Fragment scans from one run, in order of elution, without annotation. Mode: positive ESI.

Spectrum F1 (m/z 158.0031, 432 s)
78.997 8
97.008 42
106.992 41
120.024 2
125.003 100
130.008 2
148.018 4
158.003 2

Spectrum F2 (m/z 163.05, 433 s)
80.945 1
97.008 2
116.966 5
117.070 1
122.019 8
138.034 7
139.982 11
140.030 100
145.065 2
163.046 60

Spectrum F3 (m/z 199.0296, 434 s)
78.997 4
97.008 18
106.992 42
125.003 100
130.008 2
148.019 4
158.003 47
176.013 31

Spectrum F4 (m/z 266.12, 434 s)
156.991 6
173.006 3
175.002 100
176.981 4
180.007 3
182.023 3
186.978 4
193.012 12
196.962 43
198.017 11
214.973 46
222.961 3
224.928 2
224.957 21
225.090 3
237.988 2
242.893 2
242.967 21
243.100 61
248.106 8
266.116 61

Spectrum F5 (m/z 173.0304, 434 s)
80.993 1
97.008 3
99.003 11
104.008 2
122.019 64
132.004 22
145.035 2
150.014 100
173.030 4

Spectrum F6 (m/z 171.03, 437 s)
78.997 8
88.953 2
89.071 2
97.008 70
102.013 3
120.024 44
130.008 57
143.040 1
148.019 100

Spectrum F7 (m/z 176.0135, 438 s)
78.997 4
97.008 26
106.992 39
120.024 1
125.003 100
130.008 3
138.034 2
148.019 8
158.003 24
166.029 7
176.014 17

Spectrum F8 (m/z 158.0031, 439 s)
78.997 8
97.008 42
106.992 41
120.024 2
125.002 100
130.008 2
148.018 4
158.003 2

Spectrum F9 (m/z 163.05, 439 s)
80.945 1
95.049 4
97.008 1
105.034 100
116.966 5
122.019 8
138.034 7
139.982 10
140.030 95
163.046 52

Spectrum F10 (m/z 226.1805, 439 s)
79.054 6
81.070 25
83.086 23
93.070 11
95.086 23
97.065 7
97.101 16
100.076 6
107.086 20
111.080 7
114.091 6
121.101 16
124.112 9
138.128 6
163.148 37
173.133 10
180.175 78
181.159 10
184.969 16
198.185 10
208.170 7
226.180 100

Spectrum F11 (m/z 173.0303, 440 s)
80.993 1
97.008 2
99.003 11
104.009 2
122.019 63
132.004 22
145.035 2
150.014 100
173.030 4

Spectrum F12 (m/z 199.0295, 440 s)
78.997 4
97.008 18
106.992 42
125.003 100
130.008 2
148.019 4
158.003 49
176.014 32

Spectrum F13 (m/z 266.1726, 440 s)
168.966 1
175.002 6
186.977 2
193.013 1
194.967 1
196.962 25
214.973 26
222.962 2
224.928 1
224.957 11
237.988 1
240.971 1
242.894 1
242.967 13
243.101 4
266.173 100

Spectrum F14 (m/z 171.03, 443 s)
78.997 9
88.953 2
89.071 2
97.008 70
102.013 3
120.024 43
130.008 55
143.040 1
148.019 100

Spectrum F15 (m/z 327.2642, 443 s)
81.070 4
85.065 3
88.112 6
98.097 40
110.060 4
128.071 3
152.144 2
170.154 39
180.139 2
198.149 100
208.134 6
212.165 3
222.150 2
240.160 4
262.928 5
280.940 2
295.239 3

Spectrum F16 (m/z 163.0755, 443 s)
80.945 1
95.049 2
97.008 2
105.034 47
116.966 5
122.019 8
138.034 7
139.982 11
140.030 100
163.075 14

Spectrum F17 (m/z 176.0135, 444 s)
78.997 4
97.008 25
106.992 37
120.024 2
125.003 100
130.008 3
138.034 2
148.019 8
158.003 24
166.029 7
176.014 17

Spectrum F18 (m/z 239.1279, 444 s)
95.049 2
105.034 73
163.076 77
165.018 100
179.107 1
186.978 2
193.050 22
196.962 7
197.965 6
198.001 15
199.931 1
210.990 2
214.972 8
215.977 7
216.012 10
221.116 1
222.226 1
239.125 2

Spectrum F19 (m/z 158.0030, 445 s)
78.997 9
97.008 43
106.992 42
120.024 2
125.003 100
130.008 3
148.019 4
158.003 2

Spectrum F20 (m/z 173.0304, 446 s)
80.993 1
97.008 3
99.003 12
104.009 2
122.019 65
132.004 22
145.035 2
150.014 100
173.030 4

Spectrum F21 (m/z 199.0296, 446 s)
78.997 4
97.008 18
106.992 42
125.003 100
130.008 2
148.019 4
158.003 48
176.014 31

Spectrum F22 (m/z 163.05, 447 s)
80.945 1
97.008 2
105.034 5
116.966 5
122.019 9
138.034 7
139.982 10
140.030 100
163.046 60

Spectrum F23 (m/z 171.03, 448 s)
78.997 8
88.953 2
89.071 2
97.008 71
102.013 3
120.024 42
130.008 56
143.040 1
148.019 100

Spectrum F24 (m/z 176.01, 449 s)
78.997 4
97.008 27
106.992 37
120.024 2
125.003 100
130.008 3
138.034 2
148.019 9
158.003 24
166.029 7
176.014 17

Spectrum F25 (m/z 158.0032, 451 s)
78.997 8
97.008 42
106.992 41
120.024 2
125.003 100
130.008 3
148.018 4
158.003 2

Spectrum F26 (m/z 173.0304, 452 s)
80.993 1
97.008 3
99.003 11
104.009 2
122.019 64
132.004 22
145.035 2
150.014 100
173.030 4

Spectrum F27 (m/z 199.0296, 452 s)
78.997 4
97.008 18
106.992 42
125.003 100
130.008 2
148.019 4
158.003 49
176.014 32

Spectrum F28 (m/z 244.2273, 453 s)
86.060 5
100.076 12
104.071 1
226.217 100
244.227 41

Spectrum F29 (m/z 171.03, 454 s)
78.997 9
88.953 2
89.071 2
97.008 75
102.013 3
120.024 45
121.101 1
125.003 1
130.008 60
139.112 2
143.040 1
148.019 100

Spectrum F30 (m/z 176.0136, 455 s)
78.997 4
97.008 26
106.992 36
120.024 2
125.003 100
130.008 3
138.034 2
148.019 8
158.003 24
166.029 7
176.014 16

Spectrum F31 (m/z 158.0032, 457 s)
78.997 9
97.008 45
106.992 42
120.024 2
125.003 100
130.008 2
148.019 4
158.003 2

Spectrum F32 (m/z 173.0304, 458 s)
80.993 1
97.008 2
99.003 11
104.009 2
122.019 63
132.004 22
145.035 2
150.014 100
173.030 4

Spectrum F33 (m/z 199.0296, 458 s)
78.997 4
97.008 18
106.992 41
125.003 100
130.008 2
148.019 4
158.003 48
176.014 31

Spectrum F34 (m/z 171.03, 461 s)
78.997 8
88.953 2
89.071 2
97.008 71
102.013 3
120.024 44
130.008 56
143.040 2
148.019 100

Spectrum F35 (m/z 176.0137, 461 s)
78.997 4
97.008 27
106.992 39
120.024 2
125.003 100
130.008 3
138.034 2
148.019 9
158.003 24
166.029 7
176.014 17

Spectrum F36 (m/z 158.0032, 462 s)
78.997 9
97.008 44
106.992 42
120.024 2
125.003 100
130.008 2
148.019 4
158.003 2

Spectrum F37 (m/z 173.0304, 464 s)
80.993 1
97.008 2
99.003 11
104.009 2
122.019 64
132.004 22
145.035 2
150.014 100
173.030 4

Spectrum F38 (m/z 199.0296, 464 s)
78.997 4
97.008 19
106.992 43
125.003 100
130.008 2
148.019 4
158.003 48
176.014 31

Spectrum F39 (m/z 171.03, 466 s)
78.997 8
88.953 2
89.071 2
97.008 72
102.013 3
120.024 44
130.008 57
143.040 1
148.019 100

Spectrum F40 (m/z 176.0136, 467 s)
78.997 4
97.008 25
106.992 37
120.024 2
125.003 100
130.008 3
138.034 2
148.019 9
158.003 24
166.029 7
176.014 16

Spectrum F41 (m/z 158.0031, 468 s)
78.997 9
97.008 44
106.992 41
120.024 2
125.003 100
130.008 2
148.019 4
158.003 2

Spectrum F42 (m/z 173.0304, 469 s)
97.008 3
99.003 11
104.009 2
122.019 64
132.004 22
145.035 2
150.014 100
173.030 4

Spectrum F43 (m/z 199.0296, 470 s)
78.997 4
97.008 18
106.992 41
125.003 100
130.008 2
148.019 4
158.003 48
176.014 31

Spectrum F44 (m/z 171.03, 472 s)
78.997 9
88.953 2
89.071 2
97.008 75
102.013 3
120.024 44
130.008 58
143.040 2
148.019 100

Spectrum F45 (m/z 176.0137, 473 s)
78.997 4
97.008 26
106.992 37
120.024 2
125.003 100
130.008 3
138.034 2
148.019 9
158.003 23
166.029 7
176.014 17

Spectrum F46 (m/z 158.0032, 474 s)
78.997 9
97.008 44
106.992 42
120.024 2
125.003 100
130.008 3
148.019 4
158.003 2

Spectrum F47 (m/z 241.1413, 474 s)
89.875 1
107.086 1
123.117 1
176.981 1
177.092 1
178.971 1
199.997 15
206.984 1
212.933 1
215.976 1
216.968 3
217.971 4
218.008 11
222.962 4
223.169 1
241.141 100

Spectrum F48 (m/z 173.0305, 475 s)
97.008 3
99.003 11
104.009 2
122.019 64
132.004 22
145.035 2
150.014 100
173.030 4

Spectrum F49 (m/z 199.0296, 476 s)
78.997 4
97.008 19
106.992 43
125.003 100
130.008 2
148.019 4
158.003 48
176.014 31

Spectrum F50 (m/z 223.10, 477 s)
121.029 2
149.024 100
176.981 27
178.971 14
181.986 1
194.966 2
194.992 7
199.997 28

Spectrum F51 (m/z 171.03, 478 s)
78.997 9
88.953 3
89.071 2
97.008 72
102.013 4
120.024 44
130.008 55
143.040 1
148.019 100

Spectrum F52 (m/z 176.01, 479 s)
78.997 4
97.008 26
106.992 36
120.024 2
125.003 100
130.008 3
138.034 2
148.019 9
158.003 24
166.029 8
176.014 18

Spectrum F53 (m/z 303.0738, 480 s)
84.960 12
105.070 3
112.942 2
124.880 2
197.097 2
238.946 28
246.944 2
256.956 9
261.971 11
274.933 5
303.074 100

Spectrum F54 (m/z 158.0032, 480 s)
78.997 8
97.008 41
106.992 39
120.024 2
125.002 100
130.008 2
148.018 4
158.003 2

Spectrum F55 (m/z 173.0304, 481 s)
80.993 1
97.008 3
99.003 11
104.009 2
122.019 64
132.004 22
145.035 2
150.014 100
173.030 4

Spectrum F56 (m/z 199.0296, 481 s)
78.997 4
97.008 18
106.992 43
125.003 100
130.008 3
148.019 4
158.003 49
176.014 31

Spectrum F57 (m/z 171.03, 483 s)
78.997 9
88.953 3
89.071 3
97.008 76
102.013 3
120.024 45
130.008 58
139.112 1
143.040 1
148.019 100

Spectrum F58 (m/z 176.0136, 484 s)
78.997 4
97.008 26
106.992 37
120.024 2
125.003 100
130.008 3
138.034 2
148.019 9
158.003 24
166.029 8
176.014 16

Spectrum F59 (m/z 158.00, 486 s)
78.997 8
97.008 42
102.091 13
106.992 41
120.024 2
125.003 100
130.008 2
148.019 4
158.003 2

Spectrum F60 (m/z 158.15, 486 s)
78.997 9
97.008 44
102.091 8
106.992 42
120.024 2
125.003 100
130.008 3
148.019 4

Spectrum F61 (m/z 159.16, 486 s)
78.997 8
88.969 4
90.948 6
97.008 52
102.092 6
103.095 8
106.992 34
107.951 3
107.995 11
117.960 2
120.024 2
125.003 100
125.961 5
126.006 29
128.951 17
130.008 2
135.946 8
136.035 3
146.962 14
148.018 3
153.956 8
159.158 38

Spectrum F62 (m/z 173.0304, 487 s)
80.993 1
97.008 3
99.003 11
104.009 2
122.019 65
132.004 22
145.035 2
150.014 100
173.030 4

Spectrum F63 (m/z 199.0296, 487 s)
78.997 4
97.008 18
106.992 42
125.003 100
130.008 3
148.019 4
158.003 48
158.154 1
176.014 31

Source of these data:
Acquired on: Q-Exactive
Study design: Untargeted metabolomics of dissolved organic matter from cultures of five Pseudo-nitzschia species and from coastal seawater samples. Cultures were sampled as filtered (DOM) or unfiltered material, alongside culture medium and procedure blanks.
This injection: run type: blank
Dataset: Pseudonitzschia Metabolomes
Repository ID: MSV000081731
